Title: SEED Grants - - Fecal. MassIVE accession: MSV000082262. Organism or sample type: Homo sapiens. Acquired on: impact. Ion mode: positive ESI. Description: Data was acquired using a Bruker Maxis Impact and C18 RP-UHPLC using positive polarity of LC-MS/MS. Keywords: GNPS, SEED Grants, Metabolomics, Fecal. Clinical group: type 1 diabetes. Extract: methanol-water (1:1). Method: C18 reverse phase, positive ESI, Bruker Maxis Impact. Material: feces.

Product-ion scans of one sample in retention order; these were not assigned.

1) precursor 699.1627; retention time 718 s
90.978; 10 | 117.091; 9 | 158.965; 24 | 226.953; 100 | 362.927; 14 | 380.249; 9 | 389.255; 14 | 409.266; 21 | 409.771; 11 | 438.291; 18 | 447.293; 15 | 467.313; 18 | 496.334; 16 | 525.353; 10 | 554.373; 13 | 695.728; 13 | 696.231; 11 | 696.480; 10

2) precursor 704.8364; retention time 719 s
90.977; 11 | 117.091; 7 | 158.966; 28 | 226.953; 100 | 362.927; 15 | 365.138; 35 | 366.141; 6 | 409.268; 10 | 438.293; 12 | 447.297; 7 | 467.310; 9 | 496.335; 9 | 525.353; 7 | 563.381; 8 | 679.464; 7 | 686.807; 7 | 701.153; 7 | 701.577; 6

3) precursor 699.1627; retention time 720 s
158.964; 29 | 226.953; 100 | 362.928; 16 | 380.249; 16 | 389.257; 17 | 409.268; 21 | 409.770; 13 | 438.290; 24 | 438.792; 11 | 447.294; 13 | 467.311; 21 | 467.811; 14 | 496.335; 11 | 505.338; 10 | 525.353; 16 | 554.380; 12 | 679.462; 10 | 695.731; 12

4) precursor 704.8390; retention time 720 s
90.978; 8 | 158.965; 21 | 226.952; 100 | 294.940; 8 | 362.928; 17 | 365.138; 32 | 380.250; 9 | 409.270; 15 | 438.292; 10 | 467.316; 8 | 496.331; 9 | 679.458; 8 | 700.949; 7 | 701.136; 7 | 701.254; 8 | 701.474; 7 | 701.812; 7

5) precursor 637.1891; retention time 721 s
90.976; 12 | 158.965; 51 | 226.953; 100 | 294.940; 6 | 362.929; 8 | 637.189; 89

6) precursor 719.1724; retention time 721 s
226.953; 27 | 380.253; 15 | 389.254; 20 | 409.267; 17 | 438.293; 18 | 447.293; 23 | 467.313; 21 | 505.338; 17 | 525.352; 13 | 563.380; 14 | 621.422; 24 | 679.459; 27 | 680.468; 13 | 715.484; 58 | 715.820; 100 | 716.155; 78 | 716.489; 33 | 716.820; 13

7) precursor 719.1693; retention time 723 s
117.091; 15 | 226.953; 31 | 380.247; 13 | 389.254; 21 | 409.270; 25 | 438.295; 18 | 447.294; 23 | 467.314; 24 | 496.334; 16 | 505.333; 15 | 525.353; 14 | 563.377; 19 | 621.420; 25 | 679.461; 26 | 715.484; 51 | 715.821; 100 | 716.153; 54 | 716.489; 34

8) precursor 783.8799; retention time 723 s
158.964; 2 | 226.954; 6 | 243.941; 3 | 362.933; 2 | 416.889; 2 | 706.157; 3 | 706.491; 4 | 706.818; 4 | 707.156; 2 | 754.522; 2 | 765.260; 2 | 765.521; 1 | 780.027; 3 | 780.283; 2 | 780.541; 3 | 781.650; 2 | 782.317; 1 | 783.877; 100

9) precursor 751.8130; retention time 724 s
216.924; 4 | 226.952; 7 | 703.528; 8 | 706.153; 78 | 706.487; 100 | 706.823; 58 | 707.157; 36 | 707.493; 12 | 725.500; 10 | 725.834; 16 | 726.165; 10 | 726.504; 5 | 732.252; 5 | 732.496; 4 | 749.507; 22 | 749.840; 29 | 750.176; 21

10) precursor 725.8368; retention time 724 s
706.153; 97 | 706.487; 100 | 706.822; 53 | 707.155; 28 | 707.487; 9 | 707.824; 4 | 725.832; 17

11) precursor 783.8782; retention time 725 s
158.963; 4 | 226.953; 15 | 243.943; 6 | 265.963; 2 | 398.874; 3 | 430.922; 3 | 706.151; 5 | 706.487; 6 | 706.826; 3 | 707.159; 3 | 765.013; 3 | 765.279; 3 | 768.772; 3 | 780.030; 3 | 780.290; 3 | 780.515; 2 | 781.520; 3 | 783.877; 100

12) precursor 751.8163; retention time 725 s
226.954; 5 | 703.522; 6 | 704.530; 7 | 706.153; 95 | 706.488; 100 | 706.821; 70 | 707.156; 38 | 707.488; 13 | 725.497; 19 | 725.836; 17 | 726.173; 15 | 726.504; 8 | 731.999; 4 | 732.247; 6 | 732.500; 5 | 749.507; 21 | 749.836; 25 | 750.174; 25

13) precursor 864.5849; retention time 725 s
226.952; 8 | 841.587; 85 | 841.921; 100 | 842.254; 76 | 842.589; 51 | 842.924; 19 | 843.256; 10 | 860.927; 8 | 861.270; 12 | 861.601; 11 | 861.949; 6

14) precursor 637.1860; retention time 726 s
90.977; 18 | 158.965; 45 | 226.952; 100 | 362.926; 5 | 635.555; 4 | 637.188; 94

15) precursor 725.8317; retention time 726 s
706.153; 89 | 706.487; 100 | 706.822; 53 | 707.156; 26 | 707.491; 7 | 725.836; 25

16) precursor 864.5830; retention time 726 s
226.951; 7 | 265.964; 4 | 841.586; 65 | 841.919; 100 | 842.255; 60 | 842.507; 5 | 842.592; 38 | 842.926; 15 | 843.258; 11 | 860.934; 4 | 861.269; 8 | 861.603; 11

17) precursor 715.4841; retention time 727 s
158.965; 16 | 226.953; 51 | 243.940; 16 | 330.885; 15 | 389.256; 14 | 398.876; 18 | 409.273; 15 | 438.290; 16 | 447.299; 42 | 467.309; 18 | 496.329; 14 | 505.343; 23 | 525.345; 12 | 563.381; 27 | 621.421; 16 | 679.472; 21 | 711.810; 13 | 715.486; 100

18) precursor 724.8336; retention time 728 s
706.152; 82 | 706.486; 100 | 706.822; 52 | 707.155; 21 | 707.488; 6 | 724.829; 8

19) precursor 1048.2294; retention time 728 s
158.964; 3 | 226.952; 7 | 362.930; 4 | 420.889; 1 | 1048.232; 100

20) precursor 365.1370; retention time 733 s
90.977; 100 | 158.965; 63 | 226.954; 28 | 243.100; 4 | 365.137; 51
